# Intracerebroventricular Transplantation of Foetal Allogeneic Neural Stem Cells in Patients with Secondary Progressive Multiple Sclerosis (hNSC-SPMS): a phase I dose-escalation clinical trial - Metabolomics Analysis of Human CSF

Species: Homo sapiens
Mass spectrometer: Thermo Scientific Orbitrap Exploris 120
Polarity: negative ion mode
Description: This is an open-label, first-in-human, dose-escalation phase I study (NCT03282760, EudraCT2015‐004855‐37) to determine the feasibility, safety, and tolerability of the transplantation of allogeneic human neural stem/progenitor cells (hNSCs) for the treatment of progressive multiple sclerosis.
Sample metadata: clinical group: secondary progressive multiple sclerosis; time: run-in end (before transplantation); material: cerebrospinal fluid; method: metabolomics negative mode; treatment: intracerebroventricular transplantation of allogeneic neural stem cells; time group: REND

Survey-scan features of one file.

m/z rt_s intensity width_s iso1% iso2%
660.0275 157 1.3e5 1 - -
93.0206 157 1.3e5 2 - -
316.0748 157 1.1e5 4 - -
138.8602 157 1.0e5 2 - -
315.0818 157 9.4e4 4 - -
298.1564 157 8.7e4 11 - -
657.0476 157 7.4e4 1 - -
372.0647 157 9.9e5 1 - -
373.0626 157 8.9e5 1 13 -
389.0766 157 7.7e5 1 25 16
357.0137 157 6.8e5 2 18 15
600.1099 157 5.4e5 2 54 32
674.1283 157 4.4e5 1 59 -
553.1092 157 3.7e5 2 - -
507.0854 157 2.9e5 1 - -
805.1050 157 2.8e5 5 - -
167.0201 157 2.8e5 1 - -
932.1307 157 2.7e5 5 60 -
466.0551 157 2.5e5 2 - -
277.2173 157 2.3e5 1 - -
425.0710 157 2.3e5 5 - -
671.0448 157 2.1e5 2 57 -
787.0515 157 1.7e5 1 - -
723.1078 157 1.7e5 1 - -
306.2011 157 1.4e5 3 - -
248.5817 157 1.4e5 2 - -
241.0719 157 1.3e5 3 - -
275.0363 157 9.0e4 5 - -
729.1784 157 7.6e4 4 - -
958.1508 157 7.5e4 5 - -
677.1261 157 6.9e4 3 - -
790.1453 157 4.6e5 5 - -
160.9374 157 7.7e4 2 - -
893.1561 158 1.2e6 7 70 62
616.1047 158 8.8e5 2 54 32
391.0195 158 5.7e5 2 26 -
449.0436 158 5.7e5 2 38 34
791.1429 158 4.0e5 4 - -
653.0842 158 2.4e5 2 47 -
810.1312 158 2.0e5 6 - -
377.0037 158 1.9e5 2 - -
467.1234 158 1.8e5 2 - -
581.1043 158 1.8e5 2 55 -
535.0984 158 1.3e5 3 - -
786.1102 158 1.0e5 5 - -
110.9758 158 9.9e4 6 - -
555.1064 158 9.4e4 1 - -
725.0871 158 1.2e6 1 53 76
805.1585 158 1.1e6 5 - -
327.2330 158 5.5e5 1 - -
803.1066 158 4.7e5 7 66 -
748.1345 158 4.6e5 6 39 -
676.1082 158 4.6e5 1 53 36
595.1016 158 3.8e5 2 - -
524.0805 158 3.2e5 2 - -
753.2260 158 2.3e5 1 - -
597.0990 158 2.2e5 1 - -
554.1093 158 1.4e5 2 - -
793.1417 158 1.3e5 3 - -
731.0478 158 1.3e5 2 - -
451.0225 158 8.7e4 2 - -
671.2679 158 3.5e5 1 - -
649.0527 158 3.1e5 1 36 62
681.2967 158 2.3e5 1 - -
613.0758 158 2.3e5 2 50 32
537.1143 158 1.3e5 3 - -
698.2861 158 1.3e5 1 - -
227.0149 158 6.4e4 5 - -
93.0205 158 1.0e5 1 - -
931.1310 159 3.8e5 6 - -
321.2050 159 1.2e5 2 - -
934.1291 159 7.0e4 4 - -
789.1446 159 7.9e5 4 - -
674.1285 159 6.3e5 1 43 27
861.0748 159 5.6e5 5 83 70
298.0464 159 5.0e5 2 - -
806.1592 159 4.5e5 5 35 -
315.0579 159 4.4e5 1 - -
671.1544 159 2.0e5 1 49 -
569.4971 159 1.9e5 1 46 -
611.1335 159 1.2e5 1 - -
811.1303 159 1.1e5 5 - -
898.1530 159 9.8e4 4 - -
819.1368 159 2.2e5 1 - -
792.1424 159 2.2e5 4 - -
657.1386 159 2.1e5 1 - -
820.1379 159 2.0e5 1 - -
169.8338 159 8.8e4 2 - -
537.1321 159 7.2e5 1 32 21
135.8948 159 1.0e5 1 - -
725.0871 160 1.4e6 1 52 78
375.2754 160 6.2e5 1 25 -
513.0877 160 5.6e5 1 34 46
752.1057 160 2.9e5 1 - -
351.2306 160 1.7e5 1 - -
807.0460 160 1.4e5 2 - -
372.2940 160 1.3e5 9 - -
157.0871 160 1.2e5 3 - -
598.0813 160 1.0e5 2 - -
256.8463 160 9.0e4 5 - -
477.1108 160 2.4e5 1 - -
447.0819 160 9.6e4 1 - -
463.3277 160 2.9e5 1 - -
582.0499 160 1.1e5 1 - -
634.0584 160 8.8e4 2 - -
521.1373 161 4.8e5 2 46 -
789.0351 161 4.0e5 2 - -
103.0401 161 3.1e5 2 - -
749.0769 161 3.1e5 1 - -
791.0348 161 2.7e5 2 - -
753.1044 161 2.6e5 2 58 36
277.0514 161 2.3e5 2 - -
581.0491 161 1.5e5 2 - -
266.1513 161 1.1e5 7 - -
198.9317 161 1.1e5 3 - -
71.0139 161 1.0e5 2 - -
255.0877 161 1.0e5 8 - -
159.0664 161 9.7e4 2 - -
173.0456 161 8.9e4 2 - -
403.3248 161 8.8e4 9 - -
313.1645 161 7.8e4 3 - -
257.1758 161 7.1e4 3 - -
143.0351 161 7.0e4 2 - -
383.1566 161 6.9e4 2 - -
374.1168 161 1.1e6 2 21 -
89.0244 161 6.5e5 2 - -
299.0809 161 6.2e5 2 - -
299.0988 161 6.1e5 2 - -
659.0271 161 6.0e5 1 51 -
127.0013 161 5.5e5 2 - -
358.1036 161 5.0e5 2 - -
593.1769 161 4.9e5 1 58 -
375.1138 161 3.8e5 2 - -
275.0544 161 3.7e5 2 - -
119.9470 161 3.7e5 1 - -
785.0538 161 3.7e5 1 54 78
130.9573 161 3.4e5 1 - -
99.9257 161 3.3e5 4 - -
88.0040 161 3.2e5 2 - -
392.3094 161 3.0e5 9 - -
317.0370 161 3.0e5 1 - -
149.0608 161 2.8e5 2 - -
557.4971 161 2.7e5 2 33 -
143.9915 161 2.7e5 2 - -
129.0557 161 2.7e5 2 - -
428.3381 161 2.6e5 2 - -
94.9807 161 2.4e5 2 - -
750.0781 161 2.4e5 1 64 -
368.2656 161 2.4e5 10 - -
161.9136 161 2.2e5 2 - -
167.0201 161 2.1e5 2 - -
163.0401 161 2.0e5 2 - -
365.1640 161 1.7e5 2 - -
285.0832 161 1.7e5 1 - -
156.9124 161 1.7e5 1 - -
309.2048 161 1.6e5 1 - -
146.9660 161 1.6e5 2 - -
136.9912 161 1.6e5 1 - -
114.0197 161 1.6e5 1 - -
391.0729 161 1.4e5 1 - -
349.0551 161 1.3e5 8 - -
281.2487 161 1.3e5 2 - -
669.1200 161 1.3e5 2 - -
112.9993 161 1.3e5 2 - -
173.0820 161 1.2e5 2 - -
527.2535 161 1.2e5 3 - -
160.9375 161 1.2e5 2 - -
201.9575 161 1.1e5 5 - -
825.1420 161 9.6e4 6 69 -
408.2688 161 9.5e4 7 - -
146.0346 161 9.0e4 7 - -
113.0245 161 7.6e4 3 - -
143.0714 161 7.1e4 4 - -
731.0665 161 1.1e6 2 45 52
821.1165 161 1.0e6 3 83 54
227.2017 161 9.8e5 2 - -
349.0728 161 8.7e5 2 21 -
281.0702 161 7.8e5 2 - -
221.1214 161 5.5e5 11 - -
315.0930 161 5.0e5 2 - -
359.1014 161 4.1e5 2 - -
348.0748 161 3.0e5 2 - -
101.0244 161 2.4e5 6 - -
240.0772 161 2.3e5 2 - -
391.1253 161 2.0e5 1 - -
179.0350 161 2.0e5 2 - -
165.0194 161 1.9e5 2 - -
161.0456 161 1.8e5 11 - -
172.9580 161 1.8e5 2 - -
82.9541 161 1.8e5 12 - -
128.0354 161 1.8e5 3 - -
449.0977 161 1.8e5 2 - -
156.0013 161 1.7e5 1 - -
585.5285 161 1.7e5 2 - -
156.9909 161 1.6e5 2 - -
66.0098 161 1.6e5 5 - -
171.1027 161 1.5e5 2 - -
121.0296 161 1.4e5 2 - -
134.0472 161 1.4e5 3 - -
179.0562 161 1.4e5 2 - -
410.9952 161 1.4e5 1 - -
390.0762 161 1.4e5 2 - -
241.2173 161 1.3e5 2 - -
277.1843 161 1.3e5 7 - -
613.5599 161 1.2e5 3 - -
433.3170 161 1.2e5 1 - -
404.2935 161 1.2e5 2 - -
377.0579 161 1.1e5 1 - -
365.0883 161 1.1e5 2 - -
94.9251 161 1.1e5 2 - -
217.8539 161 1.0e5 7 - -
261.9846 161 9.8e4 8 - -
474.3881 161 9.2e4 2 - -
112.0153 161 8.7e4 5 - -
367.2695 161 8.1e4 6 - -
495.3179 161 8.1e4 2 - -
525.1125 161 7.2e4 3 - -
157.1234 161 1.3e5 5 - -
297.2436 161 1.2e5 1 - -
433.0841 161 1.1e5 2 - -
655.0691 161 9.0e4 5 - -
857.0931 162 7.3e5 3 73 93
431.0871 162 6.4e5 1 - -
587.1066 162 2.3e5 1 - -
507.0308 162 1.3e5 8 - -
282.9950 162 1.1e5 2 - -
300.0257 162 8.3e5 1 - -
372.0647 162 8.0e5 1 - -
373.0628 162 6.0e5 1 - -
389.0765 162 5.0e5 2 - -
463.0590 162 2.6e5 1 - -
501.0864 162 2.4e5 2 - -
524.1117 162 2.2e5 1 - -
449.0433 162 1.6e5 2 - -
589.0858 162 1.5e5 1 - -
93.0206 162 1.4e5 5 - -
884.1118 162 1.3e5 2 55 -
591.0834 162 7.8e4 1 - -
412.3434 162 2.1e5 1 - -
825.1134 162 1.3e5 4 - -
582.0493 162 7.2e4 1 - -
717.1051 162 8.6e5 1 52 41
789.0353 162 7.1e5 1 66 50
431.0327 162 3.0e5 3 37 18
597.0809 162 2.3e5 1 39 -
595.1020 162 1.6e5 1 60 -
651.0864 162 1.2e5 2 - -
524.0619 162 1.1e5 1 - -
521.0828 163 9.9e5 2 42 30
391.2889 163 7.4e4 4 - -
256.8463 163 1.0e5 5 - -
611.1510 163 9.0e4 4 - -
579.1245 163 1.0e5 4 - -
571.1115 163 8.1e4 5 - -
167.0451 163 7.6e4 2 - -
519.1036 164 1.3e6 5 41 26
645.1305 164 4.4e5 5 50 -
377.2902 164 1.7e5 7 - -
647.1096 164 1.4e5 3 - -
610.1539 164 1.0e5 4 - -
669.2983 164 9.6e4 3 - -
433.3169 164 8.3e4 1 - -
649.1069 164 7.9e4 2 - -
147.9465 164 6.8e4 3 - -
351.2307 164 5.5e5 1 - -
303.2329 164 3.7e5 1 - -
361.2594 164 3.2e5 2 24 -
353.2277 164 2.0e5 1 - -
449.3119 164 1.3e5 1 - -
241.0720 164 1.3e5 2 - -
672.1490 164 1.1e5 5 - -
314.1003 164 7.6e4 3 - -
403.3064 164 7.6e4 2 - -
393.2960 164 6.9e4 8 - -
463.3277 164 6.8e5 1 25 -
323.1895 164 5.7e5 1 - -
309.2048 164 5.2e5 1 - -
439.2833 164 4.5e5 1 23 27
635.4745 164 4.0e5 1 40 -
701.5941 164 4.0e5 2 47 -
648.1282 164 1.4e5 4 55 -
631.5147 164 1.3e5 1 - -
285.1604 164 1.2e5 1 - -
657.1018 164 1.2e5 3 - -
673.1498 164 8.9e4 2 - -
898.1829 164 8.7e5 4 45 24
897.1843 164 8.6e5 4 - -
785.0532 164 3.2e5 1 45 71
689.3246 164 2.0e5 1 - -
293.1793 164 1.6e5 5 - -
876.1599 164 1.1e5 4 - -
789.0501 164 7.4e4 1 - -
418.3254 164 6.6e4 3 - -
951.1246 165 4.5e5 4 71 76
524.1342 165 3.2e5 2 - -
392.3169 165 6.7e4 2 - -
412.3433 165 4.7e5 2 29 -
647.1275 165 2.7e5 5 - -
388.2987 165 1.8e5 2 - -
89.0421 165 1.2e5 2 - -
505.0513 165 9.9e4 2 - -
739.1023 165 9.4e4 2 - -
811.1423 165 7.6e4 2 - -
677.4487 165 6.7e4 2 - -
372.0647 165 1.4e6 2 10 12
896.1837 165 1.2e6 4 - -
747.1350 165 1.2e6 5 - -
373.0627 165 8.7e5 2 19 9
300.0257 165 6.8e5 1 - -
727.0845 165 3.2e5 1 - -
599.0600 165 3.1e5 2 28 26
875.1606 165 3.0e5 4 - -
725.0874 165 2.4e5 2 69 -
93.0207 165 1.6e5 3 - -
685.1151 165 1.5e5 2 - -
377.2992 165 1.2e5 9 - -
797.1259 165 1.2e5 1 - -
686.1157 165 1.2e5 2 - -
613.0756 165 1.1e5 3 - -
798.1276 165 1.1e5 1 77 -
669.1749 165 8.0e4 2 - -
633.0576 165 1.3e6 1 50 56
166.0405 165 9.2e5 4 - -
149.0096 165 8.6e5 3 - -
298.0463 165 4.4e5 3 - -
660.0764 165 2.6e5 1 46 42
242.0599 165 2.4e5 4 - -
167.0201 165 1.6e5 1 - -
883.0813 165 1.1e5 2 77 -
74.9908 165 1.1e5 2 - -
825.1436 165 9.7e4 2 - -
243.0533 165 9.4e4 5 - -
194.9058 165 9.0e4 5 - -
614.0764 165 7.9e4 1 - -
584.0786 166 1.4e6 1 40 24
564.0886 166 1.8e5 1 - -
609.1537 166 1.7e5 4 - -
891.2310 166 1.4e5 1 - -
387.0972 166 1.3e5 2 - -
285.0831 166 7.5e4 4 - -
640.0193 166 7.4e4 1 - -
669.1209 166 1.4e5 1 - -
917.0591 166 9.3e4 2 - -
918.0600 166 8.8e4 2 - -
151.0065 166 6.5e4 4 - -
225.0251 166 1.3e6 3 - -
302.9850 166 7.7e5 1 - -
655.0501 166 5.5e5 1 - -
451.0569 166 4.3e5 1 - -
529.0668 166 3.7e5 1 - -
596.1022 166 3.1e5 1 - -
879.2147 166 2.9e5 2 55 24
435.0453 166 2.8e5 1 - -
316.0745 166 2.3e5 2 - -
819.1374 166 1.9e5 1 - -
168.9894 166 8.3e4 9 - -
225.0620 167 3.8e5 4 - -
677.5496 167 1.5e5 1 - -
658.0482 167 1.1e5 1 - -
71.0139 167 7.4e4 5 - -
536.3807 167 2.5e5 3 - -
709.0556 167 2.5e5 1 - -
816.1795 167 1.3e6 2 80 45
134.8947 167 1.3e6 6 - -
575.1087 167 1.1e6 2 38 -
543.1190 167 1.1e6 2 49 23
835.1877 167 9.9e5 5 48 -
511.1147 167 6.6e5 2 - -
579.0522 167 5.9e5 1 46 -
550.1272 167 5.1e5 2 50 -
905.2278 167 4.8e5 1 - -
446.0850 167 4.5e5 3 - -
449.0978 167 3.7e5 2 - -
603.1404 167 3.2e5 1 - -
882.0836 167 3.0e5 2 - -
535.1353 167 2.1e5 4 - -
683.1723 168 8.4e5 1 60 59
449.0435 168 7.5e5 2 40 33
551.1480 168 5.9e5 2 31 -
582.1177 168 3.3e5 2 - -
549.1319 168 3.2e5 2 - -
565.1640 168 2.8e5 2 - -
377.0039 168 2.5e5 2 - -
386.2835 168 2.1e5 2 - -
317.0370 168 2.1e5 1 - -
715.3408 168 1.2e6 1 52 31
335.2206 168 5.2e5 2 - -
661.4900 168 5.8e5 1 - -
125.9000 168 2.2e5 4 - -
581.0494 168 1.8e5 2 - -
734.0954 168 1.4e6 1 49 38
445.0844 168 9.5e5 6 - -
727.6097 168 4.7e5 2 - -
512.3617 169 3.7e5 3 - -
312.0986 169 3.6e5 3 - -
372.1195 169 3.6e5 2 - -
677.5495 169 2.4e5 2 - -
880.2139 169 3.8e5 4 57 -
588.3414 169 2.6e5 3 - -
599.0602 169 1.9e5 3 - -
